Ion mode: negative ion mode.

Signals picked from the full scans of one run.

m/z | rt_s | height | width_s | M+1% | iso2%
531.690 | 490 | 2.2e1 | 9 | - | -
503.704 | 490 | 1.6e1 | 9 | - | -
206.870 | 490 | 1.2e1 | 7 | - | -
310.771 | 491 | 3.0e1 | 5 | - | -
140.896 | 491 | 2.5e1 | 9 | - | -
309.773 | 491 | 2.1e1 | 8 | - | -
444.674 | 491 | 1.8e1 | 10 | - | -
362.706 | 492 | 2.6e1 | 8 | - | -
174.891 | 492 | 1.5e1 | 14 | - | -
429.785 | 494 | 2.8e1 | 16 | - | -
408.726 | 494 | 1.5e1 | 7 | - | -
528.684 | 494 | 1.4e1 | 4 | - | -
342.845 | 495 | 2.3e1 | 11 | - | -
296.781 | 495 | 2.2e1 | 7 | - | -
243.857 | 495 | 2.0e1 | 8 | - | -
496.699 | 497 | 2.0e1 | 7 | - | -
316.864 | 497 | 1.6e1 | 8 | - | -
186.879 | 497 | 1.2e1 | 31 | - | -
436.660 | 497 | 1.1e1 | 11 | - | -
102.928 | 498 | 2.2e1 | 10 | - | -
401.791 | 498 | 1.9e1 | 11 | - | -
318.745 | 498 | 1.9e1 | 6 | - | -
163.889 | 498 | 1.8e1 | 23 | - | -
246.923 | 499 | 2.0e1 | 7 | - | -
558.624 | 499 | 1.2e1 | 9 | - | -
217.824 | 500 | 2.1e1 | 10 | - | -
174.857 | 500 | 1.8e1 | 6 | - | -
261.810 | 500 | 1.6e1 | 7 | - | -
676.546 | 500 | 9.1e0 | 7 | - | -
418.774 | 501 | 2.9e1 | 15 | - | -
148.894 | 501 | 2.6e1 | 15 | - | -
142.888 | 501 | 2.6e1 | 16 | - | -
100.929 | 501 | 2.3e1 | 5 | - | -
137.003 | 501 | 2.2e1 | 9 | - | -
216.822 | 501 | 2.1e1 | 8 | - | -
533.708 | 501 | 1.3e1 | 10 | - | -
117.925 | 501 | 1.2e1 | 34 | - | -
320.750 | 502 | 2.6e1 | 6 | - | -
218.822 | 502 | 2.4e1 | 29 | - | -
316.742 | 503 | 1.5e1 | 6 | - | -
484.710 | 503 | 1.4e1 | 10 | - | -
189.884 | 503 | 1.0e1 | 8 | - | -
299.776 | 504 | 2.5e1 | 15 | - | -
296.781 | 505 | 2.3e1 | 8 | - | -
250.931 | 505 | 1.8e1 | 9 | - | -
564.699 | 505 | 1.4e1 | 10 | - | -
448.665 | 505 | 1.4e1 | 6 | - | -
192.918 | 505 | 1.1e1 | 19 | - | -
242.858 | 506 | 2.6e1 | 15 | - | -
190.881 | 506 | 2.6e1 | 42 | - | -
359.705 | 506 | 1.6e1 | 9 | - | -
254.837 | 506 | 1.1e1 | 9 | - | -
632.618 | 506 | 1.0e1 | 6 | - | -
238.859 | 507 | 2.5e1 | 7 | - | -
246.929 | 507 | 2.4e1 | 9 | - | -
258.819 | 507 | 2.1e1 | 15 | - | -
236.861 | 507 | 1.3e1 | 6 | - | -
452.656 | 507 | 1.1e1 | 10 | - | -
245.855 | 507 | 9.1e0 | 4 | - | -
166.886 | 508 | 2.1e1 | 10 | - | -
243.850 | 508 | 1.9e1 | 12 | - | -
646.599 | 508 | 1.6e1 | 11 | - | -
550.707 | 508 | 1.3e1 | 8 | - | -
104.924 | 509 | 1.7e1 | 19 | - | -
136.889 | 509 | 1.2e1 | 8 | - | -
316.860 | 509 | 1.1e1 | 9 | - | -
220.818 | 510 | 2.4e1 | 27 | - | -
248.933 | 510 | 1.9e1 | 12 | - | -
148.898 | 511 | 2.6e1 | 19 | - | -
145.894 | 511 | 2.2e1 | 7 | - | -
102.962 | 511 | 1.8e1 | 18 | - | -
259.815 | 511 | 1.7e1 | 13 | - | -
186.886 | 511 | 1.4e1 | 7 | - | -
129.929 | 511 | 1.1e1 | 10 | - | -
142.892 | 512 | 2.4e1 | 12 | - | -
318.749 | 512 | 2.3e1 | 12 | - | -
390.779 | 512 | 2.0e1 | 18 | - | -
174.892 | 512 | 1.9e1 | 5 | - | -
497.695 | 512 | 9.7e0 | 11 | - | -
362.715 | 513 | 2.5e1 | 10 | - | -
490.777 | 513 | 1.5e1 | 8 | - | -
317.755 | 513 | 1.5e1 | 11 | - | -
192.881 | 513 | 1.3e1 | 22 | - | -
651.112 | 513 | 1.0e1 | 10 | - | -
214.818 | 513 | 1.0e1 | 11 | - | -
128.924 | 513 | 8.1e0 | 6 | - | -
542.697 | 514 | 1.6e1 | 9 | - | -
246.845 | 515 | 2.7e1 | 10 | - | -
342.841 | 515 | 2.7e1 | 13 | - | -
592.622 | 515 | 1.5e1 | 7 | - | -
448.667 | 515 | 1.4e1 | 9 | - | -
214.821 | 515 | 1.2e1 | 20 | - | -
675.601 | 515 | 1.1e1 | 10 | - | -
247.930 | 515 | 8.5e0 | 8 | - | -
310.771 | 516 | 3.0e1 | 37 | - | -
244.847 | 516 | 2.9e1 | 14 | - | -
299.772 | 516 | 2.1e1 | 7 | - | -
248.929 | 516 | 2.0e1 | 11 | - | -
430.782 | 516 | 1.7e1 | 7 | - | -
438.673 | 516 | 1.4e1 | 9 | - | -
442.676 | 516 | 1.3e1 | 8 | - | -
591.569 | 516 | 1.1e1 | 9 | - | -
101.963 | 517 | 2.1e1 | 70 | - | -
443.676 | 517 | 1.4e1 | 7 | - | -
187.878 | 517 | 1.1e1 | 11 | - | -
112.982 | 517 | 7.1e0 | 8 | - | -
612.618 | 517 | 7.1e0 | 7 | - | -
166.885 | 518 | 2.0e1 | 10 | - | -
271.858 | 518 | 1.2e1 | 9 | - | -
145.891 | 519 | 2.3e1 | 9 | - | -
216.818 | 519 | 1.8e1 | 13 | - | -
174.887 | 519 | 1.7e1 | 8 | - | -
321.740 | 519 | 1.5e1 | 7 | - | -
621.607 | 519 | 1.0e1 | 9 | - | -
102.932 | 520 | 2.9e1 | 24 | - | -
344.849 | 520 | 2.5e1 | 7 | - | -
117.927 | 520 | 1.1e1 | 6 | - | -
396.810 | 520 | 1.0e1 | 6 | - | -
546.608 | 520 | 9.1e0 | 8 | - | -
263.813 | 520 | 9.1e0 | 13 | - | -
250.858 | 521 | 1.5e1 | 6 | - | -
239.860 | 522 | 1.6e1 | 14 | - | -
320.743 | 523 | 2.2e1 | 9 | - | -
217.824 | 523 | 2.2e1 | 31 | - | -
631.572 | 523 | 1.0e1 | 11 | - | -
340.845 | 524 | 2.8e1 | 15 | - | -
192.879 | 524 | 1.5e1 | 29 | - | -
219.820 | 524 | 1.4e1 | 9 | - | -
142.890 | 525 | 3.0e1 | 33 | - | -
429.785 | 525 | 3.0e1 | 19 | - | -
416.755 | 525 | 2.2e1 | 6 | - | -
296.788 | 525 | 1.8e1 | 13 | - | -
307.777 | 526 | 2.9e1 | 11 | - | -
184.885 | 526 | 2.4e1 | 28 | - | -
259.813 | 526 | 1.9e1 | 19 | - | -
529.682 | 526 | 1.8e1 | 9 | - | -
187.882 | 526 | 1.6e1 | 7 | - | -
316.861 | 526 | 1.5e1 | 4 | - | -
188.877 | 528 | 1.7e1 | 15 | - | -
136.886 | 528 | 1.3e1 | 18 | - | -
117.922 | 528 | 1.2e1 | 22 | - | -
299.776 | 530 | 2.2e1 | 7 | - | -
163.885 | 530 | 2.2e1 | 31 | - | -
359.709 | 530 | 1.4e1 | 13 | - | -
118.923 | 530 | 1.1e1 | 13 | - | -
317.748 | 530 | 1.1e1 | 10 | - | -
315.747 | 530 | 9.3e0 | 10 | - | -
158.933 | 530 | 9.1e0 | 9 | - | -
540.717 | 531 | 1.0e1 | 8 | - | -
222.852 | 531 | 8.8e0 | 14 | - | -
238.857 | 532 | 2.4e1 | 29 | - | -
480.665 | 532 | 7.5e0 | 7 | - | -
296.780 | 533 | 2.3e1 | 23 | - | -
204.878 | 533 | 1.4e1 | 10 | - | -
182.929 | 533 | 7.8e0 | 9 | - | -
148.899 | 534 | 2.8e1 | 5 | - | -
218.826 | 534 | 1.7e1 | 7 | - | -
294.792 | 535 | 9.1e0 | 12 | - | -
258.824 | 536 | 1.7e1 | 10 | - | -
186.879 | 536 | 1.2e1 | 7 | - | -
271.847 | 536 | 1.2e1 | 11 | - | -
235.813 | 536 | 9.2e0 | 11 | - | -
102.964 | 537 | 1.5e1 | 14 | - | -
324.735 | 537 | 1.2e1 | 7 | - | -
264.813 | 537 | 1.2e1 | 11 | - | -
533.695 | 538 | 1.7e1 | 12 | - | -
189.882 | 538 | 1.1e1 | 9 | - | -
242.854 | 539 | 2.8e1 | 4 | - | -
222.820 | 539 | 2.0e1 | 15 | - | -
344.849 | 540 | 3.0e1 | 11 | - | -
176.888 | 540 | 1.2e1 | 19 | - | -
145.892 | 541 | 2.4e1 | 23 | - | -
362.705 | 541 | 2.2e1 | 7 | - | -
342.850 | 541 | 1.8e1 | 10 | - | -
146.926 | 541 | 1.6e1 | 9 | - | -
180.933 | 541 | 1.2e1 | 18 | - | -
340.852 | 542 | 2.6e1 | 13 | - | -
148.894 | 542 | 2.4e1 | 11 | - | -
174.856 | 542 | 2.1e1 | 20 | - | -
360.714 | 542 | 1.7e1 | 8 | - | -
782.911 | 543 | 2.0e1 | 9 | - | -
201.887 | 543 | 1.0e1 | 8 | - | -
218.822 | 544 | 2.4e1 | 6 | - | -
216.824 | 544 | 1.2e1 | 6 | - | -
307.774 | 545 | 2.9e1 | 8 | - | -
101.963 | 545 | 1.9e1 | 22 | - | -
653.620 | 545 | 1.3e1 | 12 | - | -
262.812 | 546 | 2.1e1 | 10 | - | -
163.885 | 546 | 2.0e1 | 15 | - | -
261.813 | 547 | 2.0e1 | 30 | - | -
335.785 | 547 | 1.1e1 | 10 | - | -
123.962 | 547 | 9.1e0 | 8 | - | -
137.003 | 548 | 2.9e1 | 98 | - | -
418.781 | 548 | 2.1e1 | 11 | - | -
166.888 | 548 | 1.6e1 | 10 | - | -
174.891 | 548 | 1.5e1 | 11 | - | -
526.666 | 548 | 1.2e1 | 7 | - | -
117.926 | 548 | 1.1e1 | 11 | - | -
236.857 | 549 | 1.5e1 | 6 | - | -
301.775 | 550 | 2.5e1 | 32 | - | -
